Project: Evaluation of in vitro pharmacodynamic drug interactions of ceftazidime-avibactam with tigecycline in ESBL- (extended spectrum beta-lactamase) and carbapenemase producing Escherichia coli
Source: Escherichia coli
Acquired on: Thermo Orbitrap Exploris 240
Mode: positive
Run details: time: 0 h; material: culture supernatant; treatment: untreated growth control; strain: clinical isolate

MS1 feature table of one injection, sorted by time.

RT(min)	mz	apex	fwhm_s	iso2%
6.92	228.4187	7.2e5	17	-
6.94	715.3859	5.6e6	5	-
6.94	396.1528	1.3e6	5	-
6.94	399.2346	1.1e6	9	-
6.94	700.3867	9.9e5	5	-
6.94	359.1936	9.0e5	5	-
6.96	380.1788	5.0e6	5	-
6.96	346.1969	3.4e6	6	-
6.96	570.3124	2.0e6	5	-
6.96	271.1287	1.6e6	5	-
6.96	409.2054	1.4e6	13	-
6.96	636.3265	1.3e6	4	-
6.96	744.4127	1.2e6	5	-
6.96	503.2704	1.1e6	5	-
6.96	515.2817	7.8e5	8	-
6.96	737.3678	7.4e5	4	-
6.97	272.1602	7.0e6	6	-
6.97	240.1341	1.8e6	8	-
6.97	280.1405	1.2e6	9	-
7.00	366.1768	2.3e6	6	-
7.00	275.1235	1.6e6	6	-
7.00	442.1969	1.4e6	6	-
7.00	451.2182	9.0e5	6	-
7.02	513.2370	8.6e5	7	-
7.02	103.0388	6.0e5	5	-
7.02	469.2037	5.9e5	10	-
7.03	237.0868	6.6e6	10	-
7.03	400.2186	1.7e6	8	106
7.03	177.1021	7.9e5	5	-
7.05	281.1604	2.6e6	7	-
7.05	495.2446	2.1e6	5	-
7.05	195.0874	1.9e6	13	-
7.05	599.3389	1.5e6	14	-
7.05	491.2531	1.2e6	9	-
7.05	217.1181	1.1e6	19	-
7.05	431.2495	8.7e5	12	-
7.05	229.1426	6.3e5	6	-
7.06	90.0548	2.4e6	12	-
7.06	246.1445	1.5e6	7	-
7.06	509.2601	1.1e6	6	-
7.08	378.1690	4.0e6	6	6
7.08	443.2607	6.4e5	5	-
7.08	270.1810	6.0e5	19	-
7.09	120.0806	2.8e6	35	-
7.09	267.1336	1.4e6	8	-
7.09	74.0599	8.2e5	15	-
7.09	102.0548	6.7e5	26	-
7.09	317.1815	6.0e5	8	-
7.11	507.2443	1.8e6	19	-
7.11	302.1819	9.7e5	6	-
7.11	459.2556	8.8e5	6	-
7.11	310.1758	6.9e5	10	-
7.13	496.2871	2.1e6	8	9
7.13	566.2925	1.0e6	7	-
7.13	339.1658	8.7e5	7	-
7.13	353.1815	6.7e5	5	-
7.13	417.1800	6.5e5	6	-
7.14	104.0527	2.7e6	6	-
7.14	357.2128	1.2e6	8	-
7.14	173.0919	1.2e6	5	-
7.14	470.2604	1.1e6	6	-
7.14	477.2369	1.0e6	8	-
7.14	116.0741	1.0e6	7	-
7.14	334.1969	5.8e5	6	-
7.16	399.2347	6.8e6	6	5
7.16	272.1966	5.8e6	6	-
7.16	358.1605	2.0e6	6	-
7.16	371.2285	1.6e6	6	-
7.16	489.2549	1.3e6	7	-
7.16	653.3493	6.5e5	6	-
7.17	313.1213	2.7e6	6	-
7.17	133.1051	1.8e6	66	-
7.17	527.2815	1.3e6	18	-
7.17	463.2158	1.2e6	6	-
7.17	230.0921	1.2e6	12	-
7.17	356.1449	9.2e5	6	-
7.19	143.1177	3.5e6	6	-
7.19	191.1274	7.1e5	5	-
7.20	523.2393	1.8e6	4	-
7.20	171.1126	1.7e6	6	-
7.20	71.0683	1.1e6	17	-
7.20	321.1683	6.5e5	6	-
7.22	513.2813	3.6e6	8	5
7.22	70.0638	3.4e6	6	-
7.22	280.1310	2.2e6	6	-
7.22	219.1263	1.2e6	6	-
7.22	468.2812	1.0e6	7	-
7.22	69.7839	8.6e5	4	-
7.22	345.1291	6.2e5	6	-
7.22	622.3072	6.2e5	5	-
7.22	301.1153	6.0e5	6	-
7.23	557.2598	6.2e6	5	6
7.23	220.1308	1.5e6	10	-
7.23	568.2966	1.3e6	7	-
7.23	60.0433	7.9e5	11	-
7.23	660.3228	6.2e5	8	-
7.25	74.0598	9.2e5	6	-
7.25	607.3078	6.3e5	5	-
7.26	158.1174	8.7e5	51	-
7.26	350.1742	8.0e5	7	-
